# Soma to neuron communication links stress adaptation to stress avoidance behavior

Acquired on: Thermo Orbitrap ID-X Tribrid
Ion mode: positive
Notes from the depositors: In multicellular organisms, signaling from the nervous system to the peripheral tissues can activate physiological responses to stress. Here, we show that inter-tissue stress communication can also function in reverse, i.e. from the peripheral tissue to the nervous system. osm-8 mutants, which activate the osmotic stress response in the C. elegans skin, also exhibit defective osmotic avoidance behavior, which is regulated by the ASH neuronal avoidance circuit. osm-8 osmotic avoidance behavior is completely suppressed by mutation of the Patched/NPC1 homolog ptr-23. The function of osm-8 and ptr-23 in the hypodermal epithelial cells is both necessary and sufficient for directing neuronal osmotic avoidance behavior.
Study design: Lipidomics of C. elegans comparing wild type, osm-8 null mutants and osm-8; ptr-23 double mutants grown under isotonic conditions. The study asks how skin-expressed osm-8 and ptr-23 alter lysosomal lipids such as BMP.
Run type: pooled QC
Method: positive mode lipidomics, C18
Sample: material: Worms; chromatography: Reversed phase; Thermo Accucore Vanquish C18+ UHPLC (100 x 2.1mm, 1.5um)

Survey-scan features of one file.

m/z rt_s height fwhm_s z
764.6759 1200 1.2e7 9 1
664.6602 1200 2.5e6 11 1
734.7384 1200 2.2e6 11 1
692.6548 1202 1.7e7 6 1
762.7331 1202 6.7e6 6 1
720.6864 1202 5.9e6 6 1
776.7487 1202 3.0e6 5 1
675.6284 1202 2.4e6 6 -
840.7071 1203 6.3e6 9 1
942.7544 1205 2.1e7 6 1
776.6759 1205 1.7e7 8 1
866.7228 1205 7.3e6 9 1
970.7855 1205 3.1e6 6 1
846.7544 1205 2.0e6 8 1
892.7386 1206 6.7e6 14 1
916.7385 1206 6.2e6 6 1
678.6757 1208 1.3e7 6 1
904.7385 1208 1.2e7 9 1
748.7539 1208 9.9e6 6 1
752.6761 1208 6.4e6 8 1
706.7074 1208 5.5e6 5 1
762.7696 1208 5.5e6 5 1
661.6494 1208 3.4e6 5 1
854.7229 1211 1.1e7 9 1
828.7075 1211 7.2e6 12 1
790.6915 1212 4.0e7 6 1
930.7540 1212 1.1e7 11 1
918.7542 1212 1.1e7 9 1
818.7233 1212 8.8e6 6 1
860.7699 1212 3.9e6 6 1
704.6914 1212 3.6e6 8 1
774.7697 1212 2.5e6 6 1
880.7385 1214 1.9e7 12 1
816.7074 1214 1.1e7 11 1
944.7700 1215 1.0e7 8 1
740.6764 1215 2.1e6 6 1
708.6869 1217 3.4e6 8 1
778.6916 1218 2.5e7 6 1
842.7228 1218 1.7e7 11 1
680.6550 1218 9.5e6 8 1
750.7332 1218 6.5e6 6 1
663.6286 1218 4.0e6 8 1
848.7699 1218 3.2e6 8 1
706.6708 1218 2.5e6 8 1
807.7269 1218 2.4e6 9 1
906.7539 1222 3.6e7 6 1
830.7230 1222 1.7e7 12 1
956.7699 1222 1.1e7 6 1
478.3890 1222 4.2e6 73 1
935.7878 1222 3.8e6 6 -
694.6705 1223 3.1e7 5 1
764.7488 1223 1.6e7 6 1
722.7022 1223 1.0e7 6 1
778.7645 1223 9.2e6 5 1
677.6440 1223 8.2e6 5 1
735.6974 1223 2.5e6 8 1
792.7073 1225 3.1e7 8 1
766.6917 1225 1.1e7 8 1
862.7855 1225 3.7e6 18 1
996.8347 1225 2.4e6 9 1
868.7383 1226 4.3e7 6 1
920.7695 1226 3.0e7 8 1
856.7386 1226 1.7e7 15 1
932.7696 1226 1.1e7 9 1
720.6864 1226 6.3e6 8 1
692.6913 1226 4.6e6 6 1
762.7695 1226 4.6e6 6 1
790.7646 1226 2.9e6 6 1
938.8166 1226 2.4e6 8 1
720.7213 1226 1.8e6 6 1
804.7072 1228 4.1e7 6 1
874.7856 1228 5.6e6 6 1
945.7735 1228 3.3e6 6 -
780.7074 1229 2.3e7 8 1
946.7856 1229 7.8e6 8 1
850.7856 1229 4.7e6 8 1
952.8328 1229 3.4e6 11 1
882.7540 1231 4.7e7 8 1
706.7071 1231 5.4e6 6 1
776.7854 1231 5.2e6 9 1
958.7858 1231 4.0e6 11 1
790.8011 1231 3.7e6 5 1
754.6916 1231 2.1e6 8 -
818.7229 1232 6.7e7 8 1
894.7540 1232 3.2e7 14 1
888.8012 1232 8.0e6 12 1
844.7385 1234 3.5e7 9 1
914.8169 1234 3.9e6 12 1
964.8328 1234 2.0e6 11 1
768.7075 1235 6.4e6 6 1
908.7696 1237 6.7e7 6 1
806.7230 1237 5.5e7 8 1
876.8014 1237 8.7e6 12 1
978.8482 1237 3.9e6 9 1
832.7386 1238 5.8e7 14 1
858.7540 1238 4.5e7 9 1
870.7541 1238 3.5e7 12 1
902.8169 1238 8.8e6 18 -
708.6863 1238 8.1e6 8 1
778.7647 1238 6.2e6 8 1
928.8323 1238 4.6e6 14 1
992.8639 1238 3.0e6 11 1
691.6597 1238 2.7e6 6 1
736.7182 1238 2.3e6 6 1
934.7853 1240 1.7e7 8 1
940.8327 1240 3.4e6 17 1
820.7385 1241 7.5e7 8 1
884.7696 1241 4.5e7 8 1
922.7851 1241 3.5e7 6 1
890.8169 1241 1.3e7 11 1
782.7230 1241 9.0e6 6 1
954.8484 1241 5.6e6 11 1
950.8163 1241 4.4e6 6 1
948.8014 1241 3.9e6 9 1
852.8013 1241 2.4e6 8 1
896.7695 1243 4.7e7 6 1
794.7230 1243 3.5e7 6 1
864.8013 1243 6.9e6 6 1
722.7020 1243 6.6e6 6 1
792.7802 1243 5.6e6 9 1
966.8481 1243 3.8e6 8 1
806.7960 1243 3.8e6 8 1
960.8013 1243 2.9e6 8 1
750.7335 1243 2.4e6 6 1
916.8322 1244 1.7e7 12 1
903.8203 1244 5.5e6 18 -
968.8639 1244 4.9e6 15 1
980.8640 1244 4.4e6 9 1
910.7852 1246 3.3e7 9 1
846.7538 1247 1.0e8 11 1
808.7386 1247 7.1e7 6 1
924.7990 1247 1.4e7 21 1
878.8168 1247 1.4e7 8 1
892.8324 1247 1.1e7 9 1
994.8794 1247 2.6e6 9 1
838.7764 1247 1.9e6 5 -
872.7696 1249 7.9e7 9 1
822.7543 1251 3.8e7 14 1
942.8484 1251 9.1e6 14 1
936.8008 1252 1.8e7 8 1
956.8640 1252 9.7e6 11 1
796.7390 1252 7.8e6 6 1
866.8172 1252 2.5e6 8 -
834.7545 1254 1.6e8 8 1
886.7852 1254 9.3e7 6 1
918.8479 1254 2.5e7 9 1
904.8324 1254 2.5e7 9 1
970.8795 1254 9.1e6 8 1
912.8009 1255 2.8e7 8 1
982.8785 1255 3.5e6 17 1
996.8948 1255 2.4e6 8 1
941.8357 1255 2.2e6 8 -
848.7696 1257 1.3e8 6 1
829.7983 1257 3.4e7 5 1
899.8760 1257 6.6e6 5 1
810.7539 1257 6.5e6 6 1
857.8294 1257 5.8e6 5 1
913.8914 1257 5.2e6 5 1
828.7924 1257 2.0e6 5 -
860.7696 1258 1.6e8 12 1
930.8479 1258 2.1e7 6 1
938.8139 1258 5.4e6 14 1
708.6862 1258 1.8e6 5 -
944.8639 1260 2.7e7 9 1
874.7853 1261 1.8e8 6 1
836.7699 1261 4.8e7 6 1
906.8459 1261 9.4e6 15 1
920.8606 1261 8.4e6 23 1
900.8007 1263 4.4e7 12 1
958.8796 1263 2.3e7 9 1
888.8009 1264 1.5e8 12 1
926.8161 1264 8.3e6 15 1
984.8951 1264 4.3e6 9 1
862.7854 1266 1.5e8 6 1
914.8164 1266 3.9e7 8 1
932.8634 1266 2.4e7 15 1
824.7703 1266 5.2e6 8 1
998.9105 1266 3.5e6 8 1
946.8795 1267 2.8e7 8 1
940.8326 1267 8.9e6 6 1
876.8010 1269 1.4e8 6 1
839.7890 1269 2.3e6 12 1
850.7856 1270 3.1e7 11 1
972.8951 1272 2.3e7 14 1
902.8166 1273 1.5e8 8 1
864.8012 1273 3.1e7 8 1
928.8321 1273 2.3e7 8 1
934.8771 1273 7.3e6 15 1
986.9107 1275 2.3e7 8 1
954.8481 1275 3.1e6 8 1
1012.9264 1275 1.9e6 8 1
916.8320 1277 9.8e7 9 1
960.8949 1277 2.2e7 15 1
942.8483 1277 1.2e7 9 1
890.8169 1278 1.2e8 8 1
974.9105 1278 2.4e7 8 1
853.8049 1278 2.4e6 8 1
904.8323 1280 9.1e7 9 1
988.9258 1280 1.5e7 14 1
878.8170 1281 3.9e7 6 1
